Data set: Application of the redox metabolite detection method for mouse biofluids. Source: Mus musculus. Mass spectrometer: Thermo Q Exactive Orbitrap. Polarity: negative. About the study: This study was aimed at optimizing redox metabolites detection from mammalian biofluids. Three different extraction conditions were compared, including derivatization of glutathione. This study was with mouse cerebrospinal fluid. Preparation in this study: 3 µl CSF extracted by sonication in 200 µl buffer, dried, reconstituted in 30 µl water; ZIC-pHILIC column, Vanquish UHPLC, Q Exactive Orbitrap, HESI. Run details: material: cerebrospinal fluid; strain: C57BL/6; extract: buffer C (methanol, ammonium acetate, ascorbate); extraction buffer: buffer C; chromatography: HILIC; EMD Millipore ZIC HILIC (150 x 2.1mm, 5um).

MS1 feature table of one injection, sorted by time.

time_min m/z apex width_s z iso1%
14.64 140.978 1.4e5 217 - -
14.66 395.969 2.6e4 3 - -
14.67 138.093 2.8e4 27 - -
14.67 96.960 1.8e4 17 - -
14.69 225.186 1.8e4 3 - -
14.69 245.087 1.8e4 21 - -
14.72 227.071 3.0e4 13 - -
14.72 235.079 2.2e4 11 - -
14.72 182.964 2.0e4 6 - -
14.72 141.056 1.9e4 24 - -
14.72 224.916 1.8e4 17 - -
14.72 178.060 1.8e4 11 - -
14.72 72.993 1.7e4 15 - -
14.72 125.036 1.7e4 23 - -
14.72 197.958 1.7e4 29 - -
14.72 190.919 1.6e4 6 - -
14.74 96.977 6.7e4 9 - -
14.74 166.957 2.9e4 177 - -
14.74 188.954 2.6e4 72 - -
14.74 207.139 2.2e4 14 - -
14.74 151.051 1.8e4 26 - -
14.77 395.969 4.7e4 6 - -
14.77 195.086 4.1e4 23 - -
14.77 131.083 3.8e4 24 - -
14.77 364.991 2.8e4 5 - -
14.77 312.902 2.1e4 9 - -
14.77 239.140 2.0e4 9 - -
14.77 294.135 1.9e4 8 - -
14.77 396.961 1.9e4 5 - -
14.77 301.051 1.8e4 13 - -
14.77 155.947 1.8e4 8 - -
14.79 205.095 4.5e4 20 - -
14.79 299.044 2.4e4 14 - -
14.79 133.066 2.3e4 66 - -
14.79 130.023 1.9e4 51 - -
14.79 360.888 1.8e4 44 - -
14.79 201.113 1.7e4 6 - -
14.79 142.999 1.6e4 15 - -
14.82 92.025 2.6e4 41 - -
14.84 311.059 1.7e4 17 - -
14.84 241.145 3.1e4 3 - -
14.84 153.092 2.6e4 33 - -
14.84 112.040 2.1e4 17 - -
14.84 134.986 2.0e4 6 - -
14.84 223.077 1.7e4 22 - -
14.84 173.045 1.7e4 14 - -
14.87 169.087 4.3e4 24 - -
14.87 125.061 2.2e4 17 - -
14.87 113.036 1.9e4 24 - -
14.87 213.150 1.8e4 12 - -
14.87 179.989 1.8e4 29 - -
14.87 166.015 1.7e4 48 - -
14.89 135.045 5.6e4 137 - -
14.89 150.938 2.4e4 14 - -
14.89 157.051 2.3e4 29 - -
14.89 416.842 2.1e4 5 - -
14.89 362.855 1.8e4 7 - -
14.89 257.925 1.7e4 6 - -
14.89 176.942 1.7e4 9 - -
14.92 187.061 1.9e4 21 - -
14.92 346.877 1.8e4 9 - -
14.92 112.004 1.7e4 11 - -
14.94 434.844 2.1e4 8 - -
14.94 139.077 2.0e4 32 - -
14.97 332.063 3.7e4 3 - -
14.97 364.991 3.5e4 5 - -
14.97 306.985 3.0e4 5 - -
14.97 221.182 2.7e4 6 - -
14.97 223.134 2.5e4 4 - -
14.97 351.057 2.2e4 5 - -
14.97 96.985 2.1e4 97 - -
14.97 118.942 1.8e4 18 - -
14.97 213.150 1.6e4 6 - -
15.00 134.047 2.7e4 6 - -
15.00 123.045 2.2e4 15 - -
15.00 134.986 2.0e4 8 - -
15.00 130.051 1.8e4 29 - -
15.00 410.836 1.7e4 11 - -
15.00 254.221 1.6e4 31 - -
15.02 148.962 2.8e4 71 - -
15.02 141.056 2.3e4 32 - -
15.02 167.038 2.2e4 97 - -
15.02 112.999 2.0e4 47 - -
15.02 151.076 1.9e4 20 - -
15.02 169.098 1.8e4 9 - -
15.05 201.113 2.1e4 11 - -
15.05 149.061 2.0e4 38 - -
15.05 352.895 1.6e4 11 - -
15.07 96.977 6.5e4 8 - -
15.07 310.878 3.7e4 29 - -
15.07 119.035 1.9e4 15 - -
15.07 372.067 1.8e4 21 - -
15.07 111.028 1.8e4 23 - -
15.07 242.221 1.7e4 5 - -
15.07 172.917 1.6e4 27 - -
15.10 332.063 4.4e4 9 - -
15.10 123.902 2.7e4 23 - -
15.10 396.961 2.6e4 6 - -
15.10 364.991 2.3e4 5 - -
15.10 118.009 2.0e4 24 - -
15.10 152.989 1.9e4 11 - -
15.10 265.164 1.9e4 3 - -
15.10 105.936 1.6e4 23 - -
15.12 198.990 2.9e4 15 - -
15.12 134.047 2.7e4 8 - -
15.12 257.925 2.3e4 3 - -
15.12 165.997 2.2e4 30 - -
15.12 125.097 1.9e4 30 - -
15.12 163.025 1.8e4 8 - -
15.12 315.886 1.7e4 20 - -
15.12 127.015 1.6e4 15 - -
15.15 111.045 2.7e4 317 - -
15.15 212.075 2.4e4 8 - -
15.15 330.922 1.9e4 10 - -
15.15 292.891 1.8e4 3 - -
15.17 221.182 2.4e4 6 - -
15.17 128.997 2.2e4 32 - -
15.17 86.025 2.2e4 103 - -
15.17 151.051 2.0e4 24 - -
15.17 97.041 1.6e4 8 - -
15.20 134.047 2.6e4 8 - -
15.20 135.945 2.6e4 21 - -
15.20 153.031 2.0e4 14 - -
15.20 144.030 1.8e4 15 - -
15.22 96.977 8.1e4 9 - -
15.22 169.087 3.6e4 11 - -
15.22 196.936 2.1e4 21 - -
15.22 280.207 1.7e4 6 - -
15.25 173.118 1.7e4 41 - -
15.27 163.077 2.5e4 26 - -
15.27 242.221 2.0e4 5 - -
15.30 123.009 2.3e4 53 - -
15.30 143.035 2.3e4 41 - -
15.32 213.143 2.2e4 15 - -
15.32 134.047 1.9e4 6 - -
15.32 166.066 1.8e4 27 - -
15.35 136.033 1.8e4 9 - -
15.35 150.938 1.6e4 9 - -
15.37 169.087 3.8e4 24 - -
15.37 144.976 2.8e4 51 - -
15.37 284.268 2.5e4 4 - -
15.37 239.140 2.1e4 14 - -
15.37 163.025 1.9e4 14 - -
15.37 112.004 1.7e4 17 - -
15.40 395.969 4.5e4 6 - -
15.40 351.058 3.7e4 4 - -
15.40 94.030 2.0e4 17 - -
15.40 190.036 1.7e4 11 - -
15.42 197.958 2.6e4 12 - -
15.42 344.854 2.0e4 15 - -
15.42 152.989 2.0e4 39 - -
15.42 190.919 1.8e4 38 - -
15.42 416.842 1.7e4 5 - -
15.42 407.902 1.7e4 12 - -
15.45 151.040 1.4e5 217 - -
15.45 119.035 2.0e4 14 - -
15.45 96.988 1.7e4 9 - -
15.47 122.968 1.3e5 21 - -
15.47 298.047 3.4e4 7 - -
15.47 134.047 2.4e4 8 - -
15.47 117.056 2.4e4 59 - -
15.47 277.144 2.3e4 6 - -
15.47 113.036 2.0e4 23 - -
15.47 151.077 1.6e4 39 - -
15.50 112.004 1.7e4 12 - -
15.52 159.103 2.5e4 113 - -
15.52 312.902 1.7e4 9 - -
15.55 351.057 3.2e4 5 - -
15.55 212.075 1.7e4 8 - -
15.55 223.077 1.7e4 8 - -
15.55 108.046 1.7e4 17 - -
15.60 197.097 2.0e4 9 - -
15.60 227.129 2.0e4 9 - -
15.60 141.056 1.9e4 11 - -
15.60 144.030 1.7e4 18 - -
15.62 134.047 3.1e4 18 - -
15.62 123.902 2.2e4 17 - -
15.62 306.986 1.9e4 7 - -
15.62 166.044 1.7e4 18 - -
15.65 96.977 7.2e4 9 - -
15.65 173.082 3.1e4 17 - -
15.65 234.945 2.1e4 9 - -
15.65 176.942 2.1e4 45 - -
15.67 238.889 2.7e4 3 - -
15.67 199.134 2.2e4 42 - -
15.70 306.897 2.7e4 12 - -
15.70 276.932 2.5e4 5 - -
15.70 434.844 2.1e4 4 - -
15.70 133.066 1.8e4 9 - -
15.70 286.922 1.7e4 5 - -
15.72 204.913 7.2e4 408 - -
15.75 220.936 3.6e4 8 - -
15.75 158.976 2.1e4 68 - -
15.75 151.051 2.0e4 32 - -
15.75 172.917 1.9e4 44 - -
15.75 225.186 1.7e4 5 - -
15.75 221.118 1.7e4 29 - -
15.77 256.890 3.6e4 12 - -
15.77 180.958 7.9e4 425 - -
15.77 125.024 2.6e4 88 - -
